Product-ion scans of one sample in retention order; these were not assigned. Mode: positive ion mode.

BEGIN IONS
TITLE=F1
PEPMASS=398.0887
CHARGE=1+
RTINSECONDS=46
398.0889 100
313.0358 4
312.3440 4
312.3128 8
312.2649 7
301.0358 14
283.0247 6
252.0424 5
199.0163 16
166.9907 4
157.9900 4
78.0793 3
78.0744 4
78.0681 4
END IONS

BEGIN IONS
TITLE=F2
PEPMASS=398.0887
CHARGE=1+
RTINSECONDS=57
398.0885 100
333.0230 5
313.0352 4
312.3473 5
312.3168 7
312.2758 6
312.2149 4
301.0363 14
283.0250 7
201.0318 4
199.0166 12
182.0143 4
166.9904 4
78.0803 4
END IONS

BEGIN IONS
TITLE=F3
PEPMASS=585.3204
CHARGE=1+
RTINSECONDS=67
585.3193 100
568.2947 3
567.3083 3
467.2077 10
439.2118 7
425.1985 7
385.2033 13
368.1764 10
367.1925 2
285.1028 3
226.9524 2
158.9640 3
90.9772 4
80.9486 2
END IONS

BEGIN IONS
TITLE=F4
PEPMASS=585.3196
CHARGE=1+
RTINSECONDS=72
585.3192 100
568.2924 3
567.3109 2
549.2975 1
467.2085 10
439.2137 7
425.1981 5
385.2028 12
368.1763 11
367.1914 1
303.1139 2
285.1022 2
241.1126 2
84.0817 1
END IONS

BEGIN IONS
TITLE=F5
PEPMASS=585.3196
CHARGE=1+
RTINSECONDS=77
585.3194 100
568.2950 2
567.3118 2
468.2773 2
467.2077 9
439.2134 7
425.1993 5
385.2028 13
368.1764 12
367.1917 1
303.1138 2
285.1039 2
257.1080 1
241.1137 2
END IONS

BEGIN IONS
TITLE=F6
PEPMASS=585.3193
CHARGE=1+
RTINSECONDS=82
585.3187 100
568.2957 3
567.3077 2
467.2062 10
439.2136 6
425.2007 4
385.2027 13
368.1752 11
367.1937 4
312.3516 4
312.3160 4
285.1017 2
78.0849 3
78.0806 2
END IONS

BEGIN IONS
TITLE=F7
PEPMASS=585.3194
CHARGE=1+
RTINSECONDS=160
585.3193 100
568.2938 3
567.3112 2
532.2714 1
467.2076 10
439.2141 7
425.1986 5
385.2027 13
368.1768 9
367.1948 2
312.3715 3
285.1026 2
241.1129 2
78.0946 1
END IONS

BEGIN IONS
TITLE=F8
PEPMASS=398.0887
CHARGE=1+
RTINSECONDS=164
398.0885 100
333.0251 4
313.0348 6
312.3881 9
312.3476 5
301.0350 14
291.0305 6
283.0248 6
241.0151 7
210.0106 4
199.0172 11
182.0139 5
78.1021 5
78.0981 5
END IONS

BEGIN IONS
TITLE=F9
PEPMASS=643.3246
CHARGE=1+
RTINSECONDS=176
643.3255 100
543.3106 29
525.2981 7
525.2130 6
508.2712 11
490.2602 6
443.2013 5
425.1965 6
398.0957 4
175.0885 4
173.8295 4
78.1130 5
78.1092 7
78.1054 5
END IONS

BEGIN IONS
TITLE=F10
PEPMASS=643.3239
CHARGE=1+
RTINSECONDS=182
643.3250 100
626.2997 4
625.3218 5
543.3086 34
525.2994 10
525.2153 7
508.2763 14
500.8397 4
490.2626 6
471.9450 3
443.2083 4
425.1978 7
172.2013 3
84.0814 3
END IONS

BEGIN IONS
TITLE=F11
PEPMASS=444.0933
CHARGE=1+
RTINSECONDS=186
398.0886 100
333.0263 4
313.0364 5
309.0412 4
301.0361 13
283.0269 6
241.0150 3
216.0197 3
210.0099 3
201.0325 3
199.0163 13
182.0144 3
157.9902 4
131.9744 3
END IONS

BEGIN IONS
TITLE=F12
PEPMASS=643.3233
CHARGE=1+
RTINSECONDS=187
643.3254 100
543.3078 35
525.2961 13
525.2201 7
508.2714 13
443.2126 7
426.7297 5
425.1980 10
343.8746 5
258.7711 5
203.0401 5
78.1117 5
78.1079 8
78.1042 5
END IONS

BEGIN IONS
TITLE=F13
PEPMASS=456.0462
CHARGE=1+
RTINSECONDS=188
456.0470 70
420.0722 11
417.2399 4
398.0887 100
301.0353 9
244.8902 5
231.7441 4
199.0172 6
78.1082 6
END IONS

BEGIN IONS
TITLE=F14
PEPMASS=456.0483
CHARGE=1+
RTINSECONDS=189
456.0470 84
420.0707 13
398.0881 100
396.4590 4
301.0359 19
234.8259 4
218.0603 5
199.0161 8
78.1089 7
78.1053 6
78.1016 4
END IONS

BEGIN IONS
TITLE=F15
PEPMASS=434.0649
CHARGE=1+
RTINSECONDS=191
398.0884 100
333.0255 3
313.0363 2
309.0409 4
301.0359 11
291.0289 4
283.0252 2
241.0138 3
224.9962 3
224.0117 3
201.0325 3
199.0166 11
182.0139 3
157.9902 3
END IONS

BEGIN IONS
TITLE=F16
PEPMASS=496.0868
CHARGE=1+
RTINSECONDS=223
496.0867 100
478.0791 16
424.1028 14
333.0641 6
310.0232 7
297.0149 8
292.0136 11
253.0257 15
252.0210 7
236.9938 5
167.1894 5
165.0637 27
78.1124 7
END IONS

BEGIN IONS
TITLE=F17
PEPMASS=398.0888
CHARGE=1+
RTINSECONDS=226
398.0889 100
333.0245 3
313.0365 4
301.0367 12
291.0303 3
283.0242 5
224.9960 4
216.0197 4
210.0100 3
199.0168 17
185.0009 4
184.0062 4
166.9904 4
157.9903 4
END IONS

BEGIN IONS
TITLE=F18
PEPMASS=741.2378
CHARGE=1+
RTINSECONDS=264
741.2385 100
723.2318 5
713.2468 8
569.1537 27
541.1599 13
512.1321 7
455.1104 16
398.0875 28
397.0706 10
370.0920 17
278.0596 6
201.0323 15
199.0164 13
112.0762 7
END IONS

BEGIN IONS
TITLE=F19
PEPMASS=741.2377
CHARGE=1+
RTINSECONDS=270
741.2383 100
713.2405 9
569.1534 32
541.1566 11
512.1295 7
455.1087 14
398.0889 26
397.0684 9
370.0945 22
226.0275 8
201.0322 14
199.0169 10
112.0762 8
78.1098 6
END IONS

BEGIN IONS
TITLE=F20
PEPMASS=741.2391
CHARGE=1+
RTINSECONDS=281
741.2388 100
713.2402 8
569.1523 19
455.1097 15
398.0890 24
370.0933 16
201.0326 10
199.0180 6
112.0760 9
END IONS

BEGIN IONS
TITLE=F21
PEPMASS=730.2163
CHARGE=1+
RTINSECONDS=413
730.2173 100
594.2092 11
577.1757 8
533.1452 7
511.1622 14
309.3513 6
199.0769 5
END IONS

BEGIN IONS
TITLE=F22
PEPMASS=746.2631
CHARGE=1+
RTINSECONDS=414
746.2654 86
644.3873 7
610.2491 70
566.2208 6
523.8382 6
474.2326 100
430.2071 48
373.1850 12
253.2920 5
END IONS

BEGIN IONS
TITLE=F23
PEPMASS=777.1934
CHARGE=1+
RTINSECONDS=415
777.1926 29
733.1627 10
641.1778 47
623.1648 6
597.1517 100
540.1315 38
522.1142 7
462.1443 21
461.1334 11
405.1254 23
404.1143 8
379.1069 15
378.0984 8
348.0648 9
END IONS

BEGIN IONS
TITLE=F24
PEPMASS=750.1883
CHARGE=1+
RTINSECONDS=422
750.1885 100
695.4815 8
531.1359 31
513.1252 62
507.5778 6
495.1031 6
468.7108 6
301.9274 5
288.1082 5
245.1211 6
205.2535 5
160.0542 5
148.0501 5
END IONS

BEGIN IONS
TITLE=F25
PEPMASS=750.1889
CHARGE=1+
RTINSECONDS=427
750.1897 100
614.1720 2
596.1662 2
549.1480 3
541.1221 2
531.1357 27
513.1254 56
496.1004 2
495.1194 4
487.1101 3
458.0860 3
456.0708 4
141.1030 2
96.0814 2
END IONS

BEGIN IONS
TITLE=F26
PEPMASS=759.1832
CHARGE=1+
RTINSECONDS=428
759.1829 100
623.1667 88
573.0702 7
473.1515 6
405.1231 52
404.1135 30
387.0727 7
374.0799 7
361.0986 7
348.0644 27
347.0545 13
336.7633 7
327.2648 6
278.9527 7
END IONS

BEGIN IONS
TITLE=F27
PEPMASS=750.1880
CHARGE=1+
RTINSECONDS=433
750.1903 100
570.3144 3
549.1450 4
531.1367 25
517.3052 3
513.1252 50
495.1152 6
374.0101 3
328.7328 3
323.8922 3
95.0566 3
80.9486 3
END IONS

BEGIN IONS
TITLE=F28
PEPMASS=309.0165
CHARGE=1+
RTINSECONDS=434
309.0168 100
265.0267 3
263.0106 41
261.0140 2
229.0421 3
221.9838 63
220.9900 2
219.9884 3
205.0225 13
204.0299 2
203.0275 13
143.9736 2
106.9966 2
86.9906 2
END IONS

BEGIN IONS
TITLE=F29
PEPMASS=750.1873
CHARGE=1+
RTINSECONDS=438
750.1888 100
733.0830 6
683.3342 6
660.2059 7
531.1334 23
513.1243 52
497.1562 6
496.0952 6
163.0539 6
98.0416 6
END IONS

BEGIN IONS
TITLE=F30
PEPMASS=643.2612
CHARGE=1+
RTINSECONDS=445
643.2576 100
557.2208 5
539.2119 8
471.1875 5
461.1255 2
453.1724 14
385.1480 11
367.1360 23
299.1104 12
283.1151 2
281.0997 39
222.0745 2
213.0734 8
195.0630 26
END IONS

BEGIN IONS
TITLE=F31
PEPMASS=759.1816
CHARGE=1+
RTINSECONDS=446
759.1831 100
623.1676 78
540.1301 11
431.0977 5
405.1225 45
404.1145 26
387.0733 5
365.0672 8
361.0989 9
348.0644 30
347.0569 8
308.0085 5
194.0815 5
137.0234 6
END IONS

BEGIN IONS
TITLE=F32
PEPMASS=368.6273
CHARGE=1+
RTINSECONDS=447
293.1129 4
292.1056 3
291.0981 2
249.0871 7
208.0605 3
206.0449 3
194.0809 3
169.0134 3
167.0338 5
153.0182 14
141.1023 17
138.0269 4
137.0235 100
109.0286 2
END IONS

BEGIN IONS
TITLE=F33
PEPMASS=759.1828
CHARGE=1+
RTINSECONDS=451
759.1832 100
623.1674 77
568.1246 5
540.1310 11
432.1046 4
431.0972 5
405.1227 45
404.1144 27
365.0674 8
361.0978 10
348.0645 26
347.0563 8
194.0816 6
137.0235 6
END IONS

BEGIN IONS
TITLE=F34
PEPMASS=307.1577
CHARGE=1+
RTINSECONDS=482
307.1577 37
257.0330 34
255.0540 20
247.0117 14
241.0372 13
239.0585 16
232.9961 12
230.9815 10
229.0016 100
225.0435 14
219.9886 13
214.9861 45
213.0068 20
197.0109 10
END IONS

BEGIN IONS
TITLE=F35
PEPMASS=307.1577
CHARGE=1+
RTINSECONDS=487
307.1580 37
257.0327 31
255.0536 18
247.0116 15
241.0378 10
239.0592 15
232.9971 13
230.9805 15
229.0017 100
225.0422 8
219.9885 9
214.9859 38
213.0064 22
197.0122 9
END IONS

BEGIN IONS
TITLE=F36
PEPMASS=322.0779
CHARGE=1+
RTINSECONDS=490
304.3089 1
299.0620 100
283.0311 13
281.1716 1
281.0509 16
266.9991 4
245.2275 1
81.0707 1
END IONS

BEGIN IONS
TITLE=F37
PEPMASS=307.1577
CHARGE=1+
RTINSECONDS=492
307.1577 38
283.0854 8
257.0329 26
255.0538 15
247.0118 15
241.0380 10
239.0586 10
232.9966 13
230.9808 14
229.0016 100
225.0423 9
214.9859 42
213.0066 19
197.0123 9
END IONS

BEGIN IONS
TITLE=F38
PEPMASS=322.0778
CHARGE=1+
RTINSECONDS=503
299.0617 100
283.0300 12
281.0520 17
266.9998 4
146.8686 2
111.0710 2
84.8769 2
78.1089 3
END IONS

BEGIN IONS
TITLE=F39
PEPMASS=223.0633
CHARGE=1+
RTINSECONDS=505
223.0640 100
209.0121 22
149.0236 40
112.9667 13
107.0853 14
END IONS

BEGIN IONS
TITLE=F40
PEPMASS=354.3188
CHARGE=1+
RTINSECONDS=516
331.3030 45
313.2925 31
286.1339 21
141.1024 16
138.0264 27
137.0234 100
131.0891 44
117.0733 47
95.0164 84
93.0372 35
80.9485 21
79.0218 29
77.0061 37
75.0268 32
END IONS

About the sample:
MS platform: Q Exactive
Dose: 100 uM iron
Run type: standard
Material: siderophore standard mixture
Project: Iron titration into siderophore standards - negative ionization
